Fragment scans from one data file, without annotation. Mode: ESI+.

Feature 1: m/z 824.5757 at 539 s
strong (>30%): 59.9848 71.0855 78.9846 184.0730 597.5766 639.5616

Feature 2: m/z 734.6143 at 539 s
strong (>30%): 184.0727
weak (<5%): 185.0764 186.0770

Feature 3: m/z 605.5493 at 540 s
strong (>30%): 605.5486
medium (5-30%): 56.6649 58.2264 68.7288 91.2944 94.2152 116.0102 126.3891 127.3845 324.8572

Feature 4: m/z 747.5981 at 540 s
strong (>30%): 184.0727
medium (5-30%): 185.0763 186.0773
weak (<5%): 64.0184 107.1402 223.2208 241.8612 398.9071

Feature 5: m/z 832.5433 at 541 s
strong (>30%): 184.0727
medium (5-30%): 734.5630
weak (<5%): 70.7203 72.4578 101.6942 118.3513 162.5495 169.6544 203.6312

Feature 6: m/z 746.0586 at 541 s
strong (>30%): 184.0727
medium (5-30%): 185.0763
weak (<5%): 86.0960 146.9813 186.0765 196.0726 313.2710 573.4824 697.4761

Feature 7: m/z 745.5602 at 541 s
strong (>30%): 184.0727
medium (5-30%): 185.0763
weak (<5%): 86.0962 146.9810 697.4783

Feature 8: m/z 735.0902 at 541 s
strong (>30%): 184.0727
medium (5-30%): 185.0761
weak (<5%): 86.0961

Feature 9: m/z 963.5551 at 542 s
strong (>30%): 605.5482
medium (5-30%): 95.9852 96.8897 166.8716 300.7445 396.3427 506.3901 634.8653 714.8821

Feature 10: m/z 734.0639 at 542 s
strong (>30%): 184.0727

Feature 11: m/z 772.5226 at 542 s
strong (>30%): 184.0726
weak (<5%): 86.0961 185.0764

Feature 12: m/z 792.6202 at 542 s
strong (>30%): 184.0726
medium (5-30%): 734.5629
weak (<5%): 86.0961 98.9891 293.7332 403.0641 407.9914 408.0598 651.5357

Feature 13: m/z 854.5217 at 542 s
strong (>30%): 697.4694 756.5463
medium (5-30%): 126.1486 146.9817 316.7675 363.0380 402.9725 573.4841 740.4600 814.6646

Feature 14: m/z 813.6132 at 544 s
strong (>30%): 184.0732 185.0765 186.0767
medium (5-30%): 105.0094 557.4195

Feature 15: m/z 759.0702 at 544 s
strong (>30%): 184.0726
medium (5-30%): 86.0960 146.9811 185.0762 697.4785
weak (<5%): 137.1385 271.2488 325.6649 351.2615 599.5051

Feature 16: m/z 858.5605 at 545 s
strong (>30%): 184.0728
medium (5-30%): 760.5812
weak (<5%): 146.8141 151.1660 244.9841 292.9233 321.7941 362.2909 375.8934 403.1956

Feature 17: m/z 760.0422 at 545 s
strong (>30%): 184.0728
weak (<5%): 86.0961

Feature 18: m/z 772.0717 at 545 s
strong (>30%): 184.0727
medium (5-30%): 146.9812 185.0769
weak (<5%): 86.0961 196.0725 599.5041 600.5018 723.4944 760.5710 761.5822

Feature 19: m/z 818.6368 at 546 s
strong (>30%): 184.0727
medium (5-30%): 695.8988 706.8455 760.5858
weak (<5%): 112.9305 456.9365 692.2817

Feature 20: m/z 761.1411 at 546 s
strong (>30%): 184.0728
medium (5-30%): 185.0762
weak (<5%): 86.0962

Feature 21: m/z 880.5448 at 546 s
strong (>30%): 723.4866 782.5648
medium (5-30%): 88.9939 118.1494 134.9542 146.9812 237.2677 599.4951 672.0764 782.4559

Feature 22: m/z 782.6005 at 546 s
strong (>30%): 146.9812 184.0726 577.5175 599.4996 723.4907
medium (5-30%): 86.0960 599.4089
weak (<5%): 86.9521 467.2549 726.1204

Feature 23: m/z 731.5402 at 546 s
strong (>30%): 184.0727
weak (<5%): 185.0762 590.5176

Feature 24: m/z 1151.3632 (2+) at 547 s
strong (>30%): 184.0727 760.5763 782.5607
medium (5-30%): 599.5002 723.4926 724.5019 761.5916 783.5695 1521.1593 1873.4764

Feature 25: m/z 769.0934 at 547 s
strong (>30%): 184.0728
medium (5-30%): 760.5814
weak (<5%): 86.0960 185.0763 761.5883

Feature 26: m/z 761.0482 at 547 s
strong (>30%): 184.0727
medium (5-30%): 185.0761
weak (<5%): 86.0961

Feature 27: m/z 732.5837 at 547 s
strong (>30%): 184.0727
medium (5-30%): 185.0766
weak (<5%): 490.5612 631.9628 732.5892

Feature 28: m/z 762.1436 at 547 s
strong (>30%): 184.0727
medium (5-30%): 185.0762 186.0771
weak (<5%): 86.0960

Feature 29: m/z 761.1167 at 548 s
strong (>30%): 184.0727
medium (5-30%): 185.0762
weak (<5%): 86.0962

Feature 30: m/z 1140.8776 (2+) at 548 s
strong (>30%): 184.0728 760.5820
medium (5-30%): 761.5846 1520.1667 1521.1588
weak (<5%): 185.0758 688.0948 762.5901 1262.2834 1522.1606

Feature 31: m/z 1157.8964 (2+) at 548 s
strong (>30%): 184.0728 760.5818 761.5864 1521.1626
medium (5-30%): 1520.1622 1522.1710
weak (<5%): 185.0764 762.5894 1439.8188 1636.3558

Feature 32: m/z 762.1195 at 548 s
strong (>30%): 184.0727
medium (5-30%): 185.0761 186.0770
weak (<5%): 86.0961

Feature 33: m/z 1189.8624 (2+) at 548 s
strong (>30%): 184.0728 760.5810 1521.1610
medium (5-30%): 268.5044 732.8947 761.5788 1520.1674 1660.3087 2094.9084

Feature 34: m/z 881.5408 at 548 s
strong (>30%): 146.9816 783.5688
medium (5-30%): 548.1263 561.7017 600.4916 628.6138 724.4829 725.6659 857.8948 864.1873

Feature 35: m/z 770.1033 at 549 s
strong (>30%): 184.0726
medium (5-30%): 185.0764 761.5860
weak (<5%): 86.0960 186.0773 760.5793 762.5889

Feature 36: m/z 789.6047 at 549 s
strong (>30%): 184.0727 185.0762
medium (5-30%): 186.0772 789.6055
weak (<5%): 78.9286 187.0816 206.0057 247.2164 600.3939

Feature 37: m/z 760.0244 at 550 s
strong (>30%): 184.0727
weak (<5%): 86.0961

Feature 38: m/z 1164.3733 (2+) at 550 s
strong (>30%): 184.0724 760.5826 782.5693 804.4027 808.5872 978.4025 1656.5289 1856.0660
medium (5-30%): 346.8081 599.4923

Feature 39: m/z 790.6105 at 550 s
strong (>30%): 605.5481
medium (5-30%): 184.0726
weak (<5%): 81.0697 83.0853 95.0850 186.0772 265.2510 267.2683 339.2874 352.2830

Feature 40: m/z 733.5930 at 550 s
strong (>30%): 184.0726
medium (5-30%): 185.0764 733.5884
weak (<5%): 79.9680

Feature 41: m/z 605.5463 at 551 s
strong (>30%): 119.0441 135.0296 447.8501 605.5437

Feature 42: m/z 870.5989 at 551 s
strong (>30%): 593.5494
medium (5-30%): 95.0855 169.1768 190.8995 287.1656 380.9757 392.3332 412.7443 868.0793

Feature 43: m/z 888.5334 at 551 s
strong (>30%): 605.5471
weak (<5%): 184.1133 212.2634 214.7848 298.7856 337.2425

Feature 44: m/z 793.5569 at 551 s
strong (>30%): 608.5584 652.5356
medium (5-30%): 184.0721 606.5522 607.5540
weak (<5%): 57.0699 81.0694 83.0853 95.0851 651.5295

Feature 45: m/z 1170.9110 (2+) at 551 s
strong (>30%): 184.0729 605.5514 760.5789
medium (5-30%): 606.5554 761.5835 786.5963 1520.1843 1546.1614 1547.1620 1819.5546

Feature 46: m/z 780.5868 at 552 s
strong (>30%): 184.0728
medium (5-30%): 62.0430 607.7631 639.5232

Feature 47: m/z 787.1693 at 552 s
strong (>30%): 184.0727
medium (5-30%): 185.0762
weak (<5%): 86.0959

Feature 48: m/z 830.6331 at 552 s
strong (>30%): 184.0727
medium (5-30%): 65.7951 79.6395 91.2918 91.2964 123.3758 194.4202 210.4569 711.7334 786.6001

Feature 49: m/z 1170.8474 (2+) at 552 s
strong (>30%): 184.0727 605.5474 606.5529 760.5800
medium (5-30%): 761.5880 815.1891 1326.8955 1330.3466 1496.9503 1547.1625

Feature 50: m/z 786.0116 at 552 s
strong (>30%): 184.0727

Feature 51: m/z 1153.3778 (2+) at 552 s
strong (>30%): 184.0730 760.5856 786.5916 1589.3351
medium (5-30%): 226.9187 283.4235 452.4300 464.1616 655.5018 667.3153

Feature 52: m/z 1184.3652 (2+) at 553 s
strong (>30%): 184.0727 605.5477 606.5500 786.5858 787.6030
medium (5-30%): 607.5540 665.6584 788.6069 1121.9917 1325.9905

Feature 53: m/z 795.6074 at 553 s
strong (>30%): 184.0727
medium (5-30%): 185.0762
weak (<5%): 86.0961 653.5345 654.5402 786.6036 787.5982

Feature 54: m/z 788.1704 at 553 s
strong (>30%): 184.0726
medium (5-30%): 185.0762 186.0768
weak (<5%): 86.0962

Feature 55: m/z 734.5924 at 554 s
strong (>30%): 184.0726
weak (<5%): 86.0961 185.0760

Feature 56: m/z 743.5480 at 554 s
strong (>30%): 602.5201
medium (5-30%): 184.0727 314.2740 716.8618

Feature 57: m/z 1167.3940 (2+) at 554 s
strong (>30%): 184.0726
medium (5-30%): 211.5315 250.1170 389.9084 549.8107 700.1061 769.4562 851.1372 955.5995 983.3383

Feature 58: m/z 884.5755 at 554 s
strong (>30%): 184.0726
medium (5-30%): 607.5496 786.5949
weak (<5%): 75.0583 98.1005 116.9935 606.5452

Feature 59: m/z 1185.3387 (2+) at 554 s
strong (>30%): 605.5478 606.5497
medium (5-30%): 184.0727 445.5553 514.5394
weak (<5%): 180.0179 215.2193 252.9936 266.8615

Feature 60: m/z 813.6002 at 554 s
strong (>30%): 184.0724 185.0764 207.9974
medium (5-30%): 125.0851 186.0776 187.0810 343.7516 593.0955 606.5539 813.5911

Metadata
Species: Homo sapiens
Acquired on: Thermo Q Exactive Orbitrap
Genotype: empty vector control
Material: prostate cancer cells
Extract: butanol-methanol 1:1
Strain: CWR22res
Sample: condition: CWR22res_EV; chromatography: Reversed phase; Acquity CSH C18 (100 x 2.1mm, 1.7um)
Study: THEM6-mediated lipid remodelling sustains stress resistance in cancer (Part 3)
